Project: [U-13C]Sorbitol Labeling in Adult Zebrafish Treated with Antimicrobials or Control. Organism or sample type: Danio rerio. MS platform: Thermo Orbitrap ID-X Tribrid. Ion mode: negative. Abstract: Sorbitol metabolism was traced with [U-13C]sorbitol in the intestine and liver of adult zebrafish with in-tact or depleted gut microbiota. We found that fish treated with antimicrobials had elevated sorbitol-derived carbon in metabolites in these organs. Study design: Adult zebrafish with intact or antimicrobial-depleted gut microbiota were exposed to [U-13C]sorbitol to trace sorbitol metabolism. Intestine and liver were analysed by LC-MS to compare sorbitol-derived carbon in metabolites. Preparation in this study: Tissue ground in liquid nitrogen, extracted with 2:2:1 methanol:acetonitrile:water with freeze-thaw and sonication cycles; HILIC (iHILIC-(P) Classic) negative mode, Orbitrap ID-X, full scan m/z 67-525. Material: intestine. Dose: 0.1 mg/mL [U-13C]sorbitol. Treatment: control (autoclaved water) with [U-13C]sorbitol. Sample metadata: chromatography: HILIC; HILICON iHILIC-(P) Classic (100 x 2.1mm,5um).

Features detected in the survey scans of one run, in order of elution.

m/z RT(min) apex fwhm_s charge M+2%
171.041 5.78 1.3e4 8 1 -
166.054 5.78 4.2e3 18 - -
76.970 5.79 5.3e3 27 - -
149.045 5.79 4.2e3 7 - -
259.068 5.80 1.1e4 7 1 -
371.266 5.80 7.0e3 11 - -
169.098 5.81 5.0e3 30 - -
264.145 5.81 5.0e3 7 1 -
187.072 5.81 4.7e3 7 - -
141.020 5.82 8.1e3 6 - -
132.868 5.82 7.9e3 20 - -
101.061 5.82 7.1e3 30 - -
173.093 5.82 6.0e3 10 - -
99.020 5.82 5.6e3 23 - -
116.928 5.84 6.7e3 22 - -
271.064 5.86 5.1e3 6 - -
99.009 5.86 4.9e3 21 - -
335.136 5.86 4.9e3 9 - -
203.103 5.87 7.2e3 7 1 -
156.001 5.87 6.8e3 39 - -
139.051 5.87 4.8e3 7 - -
174.956 5.88 1.8e4 25 - -
134.895 5.88 1.5e4 8 - -
274.140 5.88 5.9e3 13 - -
156.998 5.88 4.2e3 32 - -
130.087 5.89 6.9e4 5 - -
215.083 5.89 3.1e4 7 1 -
226.996 5.89 2.3e4 16 1 27
256.059 5.89 7.6e3 18 - -
173.009 5.89 7.3e3 25 - -
146.025 5.89 7.0e3 47 - -
151.043 5.89 6.2e3 22 - -
100.040 5.89 4.7e3 10 - -
80.917 5.90 1.7e4 4 - -
244.130 5.90 1.2e4 9 1 -
147.030 5.90 1.1e4 28 - -
429.136 5.90 4.8e3 10 1 -
244.031 5.90 4.1e3 9 - -
203.087 5.91 7.8e3 10 - -
230.046 5.91 7.7e3 11 - -
253.130 5.91 4.8e3 6 - -
357.251 5.92 9.0e3 5 1 -
299.070 5.92 4.3e3 10 - -
305.208 5.93 5.8e3 4 - -
391.235 5.93 4.3e3 5 1 -
353.162 5.95 5.8e3 12 - -
130.087 5.97 1.1e5 11 - -
114.936 5.97 1.0e4 7 - -
87.003 5.98 4.5e3 22 - -
203.077 5.98 4.4e3 5 - -
116.050 5.99 4.1e3 9 - -
146.966 6.00 9.9e4 28 - -
121.031 6.00 1.2e4 3 - -
229.048 6.00 5.9e3 9 - -
203.086 6.00 5.4e3 11 - -
151.043 6.01 5.3e3 5 - -
78.919 6.02 4.2e4 8 - -
157.123 6.02 2.9e4 48 - -
141.020 6.02 1.0e4 7 - -
193.072 6.04 4.5e4 8 1 -
146.082 6.06 5.3e4 8 1 -
121.031 6.06 1.7e4 2 - -
259.068 6.07 5.5e3 11 - -
158.061 6.08 1.9e4 9 - -
197.076 6.08 8.7e3 12 - -
82.041 6.08 4.3e3 7 - -
114.936 6.09 1.3e4 12 - -
101.025 6.10 4.3e3 7 - -
121.031 6.11 1.4e4 8 - -
171.066 6.11 9.6e3 18 - -
120.038 6.12 2.2e4 23 - -
248.975 6.12 4.6e3 10 - -
214.065 6.12 4.5e3 8 - -
147.030 6.13 7.0e3 6 - -
80.917 6.15 8.4e4 10 - -
78.919 6.15 7.2e4 3 - -
196.059 6.16 6.2e3 10 - -
80.917 6.17 8.4e4 4 - -
157.037 6.17 2.8e4 7 1 -
78.919 6.21 8.8e4 4 - -
124.991 6.21 7.9e3 7 - -
111.020 6.22 4.4e3 5 - -
155.002 6.23 1.3e5 4 1 -
114.936 6.23 9.8e3 10 - -
80.917 6.25 1.1e5 11 - -
78.919 6.25 9.6e4 4 - -
128.035 6.25 2.6e4 10 - -
198.074 6.25 1.1e4 11 1 -
531.301 6.25 4.9e3 2 - -
212.059 6.26 4.3e3 9 - -
167.853 6.26 4.3e3 12 - -
198.076 6.28 5.4e3 7 1 -
140.919 6.29 6.0e3 18 - -
270.103 6.29 4.4e3 6 - -
318.061 6.30 4.0e3 11 - -
345.080 6.32 5.1e3 8 - -
121.031 6.34 1.1e4 8 - -
142.917 6.34 5.4e3 23 - -
80.917 6.35 8.6e4 4 - -
78.919 6.36 8.9e4 4 - -
